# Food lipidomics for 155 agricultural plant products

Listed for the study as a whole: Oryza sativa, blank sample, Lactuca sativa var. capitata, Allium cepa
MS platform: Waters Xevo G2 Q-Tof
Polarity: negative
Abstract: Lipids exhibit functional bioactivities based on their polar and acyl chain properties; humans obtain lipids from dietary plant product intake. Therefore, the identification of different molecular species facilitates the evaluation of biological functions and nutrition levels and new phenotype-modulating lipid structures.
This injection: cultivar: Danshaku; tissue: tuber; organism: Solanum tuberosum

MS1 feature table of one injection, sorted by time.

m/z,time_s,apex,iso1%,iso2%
299.868,148,1.9e2,-,-
164.834,148,1.5e2,-,-
118.923,148,1.3e2,-,-
320.717,150,4.5e2,-,-
199.805,150,2.6e2,-,-
259.815,150,2.2e2,-,-
136.890,150,9.8e1,-,-
322.722,150,3.0e2,-,-
144.920,150,2.4e2,-,-
169.877,150,2.0e2,-,-
130.043,150,1.5e2,-,-
102.934,150,1.5e2,-,-
299.863,150,3.0e2,-,-
142.881,150,2.6e2,-,-
121.041,151,3.2e2,-,-
144.880,151,2.6e2,-,-
146.963,151,1.7e2,-,-
106.040,151,2.8e2,-,-
322.712,151,4.1e2,-,-
255.817,151,3.2e2,-,-
145.930,151,1.0e2,-,-
318.712,152,2.1e2,-,-
671.468,152,1.1e2,-,-
261.889,152,2.6e2,-,-
216.882,152,1.0e2,-,-
223.839,152,3.1e2,-,-
299.204,152,1.8e2,-,-
197.805,153,4.7e2,-,-
157.933,153,1.6e2,-,-
148.049,153,1.4e2,-,-
182.834,153,1.4e2,-,-
118.924,153,1.4e2,-,-
263.889,153,2.5e2,-,-
220.846,153,1.7e2,-,-
200.857,153,1.5e2,-,-
116.927,153,2.7e2,-,-
189.859,154,1.3e2,-,-
144.884,154,3.6e2,-,-
134.895,154,1.9e2,-,-
324.711,154,1.5e2,-,-
153.868,154,9.9e1,-,-
160.845,154,2.8e2,-,-
199.808,155,4.2e2,-,-
243.898,155,2.5e2,-,-
136.049,155,1.7e2,-,-
671.462,155,3.0e2,-,-
109.041,156,4.4e2,-,-
162.839,156,2.5e2,-,-
131.034,156,1.3e2,-,-
177.905,156,1.2e2,-,-
107.023,156,1.0e2,-,-
257.818,157,4.7e2,-,-
144.922,157,3.4e2,-,-
259.816,157,1.2e2,-,-
286.755,157,1.1e2,-,-
299.200,158,2.5e2,-,-
144.882,159,3.8e2,-,-
144.927,159,2.7e2,-,-
101.932,159,4.4e2,-,-
199.807,160,3.8e2,-,-
129.016,160,1.3e2,-,-
320.723,160,4.1e2,-,-
243.899,160,2.8e2,-,-
189.857,160,1.5e2,-,-
106.039,160,1.6e2,-,-
220.844,160,1.3e2,-,-
320.715,160,4.3e2,-,-
119.027,160,3.0e2,-,-
142.877,160,2.1e2,-,-
409.175,160,1.8e2,-,-
642.394,160,1.7e2,-,-
398.128,161,4.2e2,-,-
191.017,161,1.0e2,-,-
130.042,161,1.2e2,-,-
299.203,161,2.3e2,-,-
168.989,161,1.1e2,-,-
134.896,161,2.0e2,-,-
146.962,161,1.7e2,-,-
427.165,161,1.5e2,-,-
243.894,162,2.0e2,-,-
430.629,162,2.0e2,-,-
320.722,162,2.3e2,-,-
142.881,163,2.4e2,-,-
177.900,163,2.0e2,-,-
187.858,163,1.2e2,-,-
136.051,163,1.4e2,-,-
160.841,163,1.9e2,-,-
162.841,163,3.4e2,-,-
153.866,163,1.6e2,-,-
133.043,164,1.5e2,-,-
144.879,164,4.2e2,-,-
257.818,165,3.5e2,-,-
798.464,165,1.4e2,-,-
199.803,165,2.2e2,-,-
144.923,165,2.0e2,-,-
263.887,165,2.5e2,-,-
299.208,165,2.2e2,-,-
401.926,166,2.7e2,-,-
142.883,166,1.6e2,-,-
465.305,166,3.4e2,-,-
134.037,166,2.2e2,-,-
130.041,166,1.0e2,-,-
199.800,167,4.2e2,-,-
144.919,167,1.6e2,-,-
123.056,167,1.4e2,-,-
101.934,167,1.7e2,-,-
146.963,167,1.3e2,-,-
121.039,167,1.1e2,-,-
255.826,168,3.6e2,-,-
255.823,168,3.8e2,-,-
199.803,168,2.6e2,-,-
144.880,169,3.7e2,-,-
297.869,169,2.4e2,-,-
148.050,169,1.8e2,-,-
225.797,169,1.7e2,-,-
142.879,169,1.5e2,-,-
695.458,170,2.3e2,-,-
134.892,170,2.3e2,-,-
303.939,170,1.5e2,-,-
182.838,170,1.7e2,-,-
169.879,170,1.1e2,-,-
261.893,170,2.4e2,-,-
322.716,171,4.9e2,-,-
320.716,171,4.2e2,-,-
257.822,171,4.8e2,-,-
322.711,172,3.9e2,-,-
134.894,173,2.4e2,-,-
144.922,173,3.8e2,-,-
191.018,173,1.2e2,-,-
101.931,173,1.8e2,-,-
124.051,173,1.3e2,-,-
256.239,174,4.0e2,-,-
672.463,174,4.2e2,-,-
255.822,174,3.6e2,-,-
243.898,174,3.3e2,-,-
159.975,174,2.1e2,-,-
318.721,174,2.1e2,-,-
299.205,174,2.6e2,-,-
134.888,174,2.4e2,-,-
142.041,174,1.0e2,-,-
142.883,175,1.8e2,-,-
374.136,175,3.7e2,-,-
121.043,175,1.1e2,-,-
223.839,175,3.4e2,-,-
160.842,175,2.3e2,-,-
177.903,176,1.8e2,-,-
134.031,176,1.6e2,-,-
124.054,176,1.2e2,-,-
320.713,176,4.5e2,-,-
144.876,177,3.0e2,-,-
162.839,177,2.5e2,-,-
324.711,177,3.5e2,-,-
318.716,177,1.8e2,-,-
255.821,177,3.8e2,-,-
160.845,177,1.6e2,-,-
158.033,177,1.2e2,-,-
671.455,178,1.2e2,-,-
133.042,178,2.1e2,-,-
227.798,178,2.4e2,-,-
148.051,178,1.9e2,-,-
130.041,178,1.3e2,-,-
322.716,179,2.9e2,-,-
182.836,179,3.2e2,-,-
263.889,179,2.9e2,-,-
245.894,179,2.2e2,-,-
177.902,179,1.6e2,-,-
144.920,180,1.9e2,-,-
318.722,180,1.7e2,-,-
194.905,180,1.1e2,-,-
281.250,180,2.9e2,-,-
146.966,180,1.8e2,-,-
118.926,180,1.2e2,-,-
106.038,181,1.8e2,-,-
191.020,181,1.3e2,-,-
261.893,181,4.1e2,-,-
320.714,181,3.0e2,-,-
225.800,181,2.3e2,-,-
153.869,181,1.4e2,-,-
136.053,181,1.0e2,-,-
130.038,182,1.8e2,-,-
324.717,182,2.0e2,-,-
133.039,182,1.5e2,-,-
121.039,182,2.6e2,-,-
134.894,183,2.4e2,-,-
297.865,183,1.8e2,-,-
303.939,183,1.5e2,-,-
101.935,183,2.4e2,-,-
695.450,183,1.1e2,-,-
223.843,183,1.1e2,-,-
195.809,183,4.8e2,-,-
144.922,183,1.8e2,-,-
320.722,184,2.9e2,-,-
138.018,184,1.6e2,-,-
137.009,185,1.8e2,-,-
669.442,185,1.7e2,-,-
118.919,185,4.5e2,-,-
200.859,185,2.4e2,-,-
243.900,185,4.0e2,-,-
121.038,185,1.3e2,-,-
162.836,186,1.5e2,-,-
322.715,186,3.8e2,-,-
116.930,186,2.1e2,-,-
259.817,186,1.9e2,-,-
257.820,186,3.3e2,-,-
318.717,186,1.5e2,-,-
144.879,187,2.8e2,-,-
106.040,187,1.8e2,-,-
206.051,187,1.3e2,-,-
197.808,187,4.2e2,-,-
148.053,187,1.5e2,-,-
195.809,188,4.6e2,-,-
223.839,188,2.7e2,-,-
200.858,188,2.0e2,-,-
134.894,188,1.9e2,-,-
119.027,188,1.5e2,-,-
182.836,188,1.2e2,-,-
142.884,188,2.2e2,-,-
593.408,188,4.0e2,-,-
225.798,188,2.5e2,-,-
261.889,189,3.6e2,-,-
257.813,189,2.0e2,-,-
101.940,189,2.0e2,-,-
123.018,189,1.4e2,-,-
106.043,190,2.8e2,-,-
144.877,190,3.3e2,-,-
226.898,191,1.1e2,-,-
622.427,192,1.7e2,-,-
263.891,192,1.0e2,-,-
636.402,192,2.1e2,-,-
119.022,192,2.0e2,-,-
142.887,193,1.2e2,-,-
118.922,193,1.4e2,-,-
177.906,193,2.0e2,-,-
303.946,193,2.6e2,-,-
144.884,193,2.2e2,-,-
200.856,193,1.2e2,-,-
146.967,194,1.6e2,-,-
136.050,194,1.1e2,-,-
257.824,194,3.6e2,-,-
223.838,194,1.7e2,-,-
693.445,194,3.8e2,-,-
195.810,194,3.7e2,-,-
144.919,194,3.1e2,-,-
160.842,194,1.5e2,-,-
322.714,194,3.6e2,-,-
109.038,195,3.5e2,-,-
607.414,195,2.6e2,-,-
671.467,195,1.9e2,-,-
257.819,196,4.2e2,-,-
261.891,196,1.0e2,-,-
222.837,196,1.8e2,-,-
156.053,196,1.3e2,-,-
261.899,196,3.6e2,-,-
144.926,196,2.6e2,-,-
299.192,196,2.0e2,-,-
324.717,197,2.4e2,-,-
134.894,197,3.4e2,-,-
162.839,197,1.7e2,-,-
536.368,197,2.2e2,-,-
610.402,197,2.0e2,-,-
133.042,197,1.6e2,-,-
621.430,197,3.5e2,-,-
121.038,197,2.7e2,-,-
130.037,198,2.6e2,-,-
299.210,198,1.7e2,-,-
611.389,198,3.9e2,45,-
109.037,198,3.0e2,-,-
221.846,198,4.2e2,-,-
672.474,198,1.3e2,-,-
637.426,199,1.0e2,-,-
101.934,199,2.4e2,-,-
200.861,199,3.1e2,-,-
199.807,199,2.9e2,-,-
148.047,199,2.5e2,-,-
159.977,200,2.7e2,-,-
299.201,200,2.8e2,-,-
159.975,200,1.7e2,-,-
693.444,201,2.5e2,-,-
142.881,201,2.3e2,-,-
195.809,201,4.1e2,-,-
284.273,201,3.9e2,-,-
123.055,201,1.0e2,-,-
404.156,201,1.9e2,-,-
106.039,201,1.6e2,-,-
144.881,202,2.6e2,-,-
116.027,202,2.2e2,-,-
134.036,202,2.0e2,-,-
1161.619,202,1.3e2,-,-
671.457,202,3.1e2,-,-
146.966,202,2.1e2,-,-
697.471,202,1.0e2,-,-
1143.618,202,1.9e2,-,-
134.894,203,2.3e2,-,-
191.022,203,1.4e2,-,-
121.031,203,1.2e2,-,-
818.471,203,2.8e2,-,-
243.900,203,2.3e2,-,-
941.462,203,1.2e2,-,-
137.031,203,9.9e1,-,-
160.842,203,2.2e2,-,-
940.468,204,3.4e2,-,-
954.466,204,1.4e2,-,-
101.933,205,5.0e2,-,-
975.453,205,1.4e2,-,-
842.498,205,1.2e2,-,-
130.042,205,9.8e1,-,-
144.925,205,3.7e2,-,-
801.503,205,1.4e2,-,-
805.488,205,4.3e2,-,-
320.716,205,3.2e2,-,-
174.959,205,1.0e2,-,-
121.039,206,2.8e2,-,-
153.868,206,1.1e2,-,-
324.711,206,3.2e2,-,-
109.044,206,2.1e2,-,-
159.976,206,2.9e2,-,-
261.893,206,2.5e2,-,-
106.040,206,1.6e2,-,-
255.824,207,3.2e2,-,-
257.819,207,2.6e2,-,-
137.008,207,2.1e2,-,-
107.024,207,2.3e2,-,-
160.838,207,2.0e2,-,-
671.468,208,2.9e2,-,-
200.858,208,2.5e2,-,-
106.040,209,3.2e2,-,-
693.459,209,1.6e2,-,-
195.809,209,4.8e2,-,-
623.458,209,1.8e2,-,-
130.039,209,1.2e2,-,-
255.820,210,3.8e2,-,-
257.822,210,3.3e2,-,-
320.719,210,4.1e2,-,-
221.845,210,3.3e2,-,-
767.500,210,4.4e2,-,-
973.556,210,3.0e2,-,-
913.479,210,2.3e2,-,-
162.838,210,1.9e2,-,-
1034.553,210,1.8e2,-,-
324.708,211,1.6e2,-,-
999.558,211,4.2e2,-,-
1095.554,211,3.4e2,-,-
900.480,212,2.3e2,-,-
930.458,213,3.4e2,-,-
159.975,214,2.7e2,-,-
1036.416,214,1.2e2,-,-
106.042,214,3.8e2,-,-
916.488,214,2.8e2,-,-
933.414,214,1.7e2,-,-
101.935,215,1.1e2,-,-
355.320,216,1.4e2,-,-
825.539,216,2.1e2,-,-
821.498,216,1.8e2,-,-
860.540,216,3.3e2,-,-
813.514,216,3.1e2,-,-
144.882,216,2.3e2,-,-
257.820,216,1.9e2,-,-
101.933,216,3.0e2,-,-
694.445,216,1.5e2,-,-
698.524,217,4.5e2,-,-
840.518,217,4.4e2,-,-
917.472,217,4.4e2,-,-
671.468,217,3.5e2,-,-
121.044,217,1.3e2,-,-
320.715,217,3.1e2,-,-
134.036,217,2.3e2,-,-
836.547,217,1.7e2,-,-
761.514,217,3.3e2,-,-
936.511,217,2.6e2,-,-
745.511,217,2.5e2,-,-
772.514,217,2.3e2,-,-
669.444,217,2.2e2,-,-
876.584,218,1.9e2,-,-
834.402,218,2.5e2,-,-
160.839,218,1.7e2,-,-
299.197,218,1.4e2,-,-
106.043,218,1.1e2,-,-
182.839,218,1.7e2,-,-
845.523,218,3.6e2,47,-
121.041,218,3.1e2,-,-
910.570,218,1.9e2,-,-
693.461,219,4.3e2,-,-
794.433,219,1.3e2,-,-
843.412,219,2.4e2,-,-
144.021,219,1.1e2,-,-
841.526,219,1.0e2,-,-
255.823,219,2.5e2,-,-
123.059,219,1.4e2,-,-
772.518,220,3.8e2,-,-
708.477,220,4.3e2,-,-
766.528,220,3.3e2,-,-
793.539,220,2.8e2,39,-
846.527,220,2.8e2,-,-
1123.659,220,2.2e2,-,-
261.895,220,2.0e2,-,-
102.933,220,1.4e2,-,-
257.816,220,3.3e2,-,-
322.719,220,2.4e2,-,-
142.884,220,2.1e2,-,-
789.499,220,1.9e2,-,-
